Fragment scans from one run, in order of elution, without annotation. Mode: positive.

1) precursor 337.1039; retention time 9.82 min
strong (>30%): 151.0983 186.1049 190.9004 200.9559 257.2656 279.1490 337.1006
medium (5-30%): 184.8838 294.9403
weak (<5%): 248.9354

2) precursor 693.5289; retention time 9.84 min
strong (>30%): 117.0923 173.1532 480.7387 691.1389 693.5248
medium (5-30%): 135.0080 200.9451 269.7161 270.2341 272.1919 299.2412 685.4904 687.4749 691.6357

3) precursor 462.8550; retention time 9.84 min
strong (>30%): 82.9904 85.0968 90.9773 158.9673 225.0541 226.9521 242.2906 252.8784 270.3223 289.8928 395.8885 416.8213 444.1937 460.4880

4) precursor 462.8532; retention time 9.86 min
strong (>30%): 90.9769 158.9615 184.8954 200.9448 226.9507 228.1211 230.1040 265.1909 270.9663 297.8188 324.9607 326.8817 384.8123 419.0804

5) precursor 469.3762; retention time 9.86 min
strong (>30%): 184.8906 426.7375 466.5312 467.5287
medium (5-30%): 147.0186 218.9640 243.2909 267.1024 312.2756 312.8098 331.9501 351.6961 400.7920 438.9172

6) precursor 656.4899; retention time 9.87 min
strong (>30%): 90.9753 158.9658 226.9546 230.9643 284.9114 396.8577 408.9037 453.9540 520.8260 524.8079 541.9045 586.4515 653.5638 656.4961

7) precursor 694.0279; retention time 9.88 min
strong (>30%): 117.0901 173.1529 174.1482 198.1084 269.7154 302.7307 359.2479 489.7848 556.8653 624.7564 685.0279 685.5269 690.6427 694.0356

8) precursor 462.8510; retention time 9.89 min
strong (>30%): 82.9899 90.9779 127.0979 127.1517 158.9574 183.9470 226.9529 252.8777 258.9070 265.1853 295.2236 296.8723 351.8820 396.0338

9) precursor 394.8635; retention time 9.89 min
strong (>30%): 158.9651 226.9495
medium (5-30%): 89.0719 90.9741 177.0539 184.8837 190.0223 197.0578 322.2496 324.8635 326.7653 326.9630 349.1948 369.2985

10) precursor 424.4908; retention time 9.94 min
strong (>30%): 176.8987 182.0894 221.8985 226.9553 262.8802 270.3360 278.8911 288.9127 289.9137 298.3381 311.8376 355.8514 369.8085 424.4876

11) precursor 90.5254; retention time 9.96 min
strong (>30%): 79.0175 88.0235
medium (5-30%): 84.0802 88.0028

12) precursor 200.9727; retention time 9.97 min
strong (>30%): 116.9741 160.9856 161.9689 176.9694 179.9785
medium (5-30%): 89.9448 114.9435 119.9579 125.9644 126.9705 128.9448 155.9756 177.9569 192.9938

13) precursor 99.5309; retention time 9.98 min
strong (>30%): 79.0158 88.0000 88.0217 97.0083 97.0291 98.0061
medium (5-30%): 87.0030 96.0108 97.8839

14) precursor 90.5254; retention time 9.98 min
strong (>30%): 79.0155 88.0240 89.0203
medium (5-30%): 80.9810 87.0014 87.9124 87.9911
weak (<5%): 88.0821

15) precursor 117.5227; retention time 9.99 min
strong (>30%): 82.0177 100.0236 113.9597 114.9551 115.9869

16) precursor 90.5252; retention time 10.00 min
strong (>30%): 79.0173 88.0218
medium (5-30%): 87.0033 88.0036

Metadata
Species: Homo sapiens
Instrument: maXis
Time: week 0.5
Material: skin swab, Foot
Treatment: personal products before study
Clinical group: healthy
Method: C18 positive ESI, maXis Q-TOF
Title: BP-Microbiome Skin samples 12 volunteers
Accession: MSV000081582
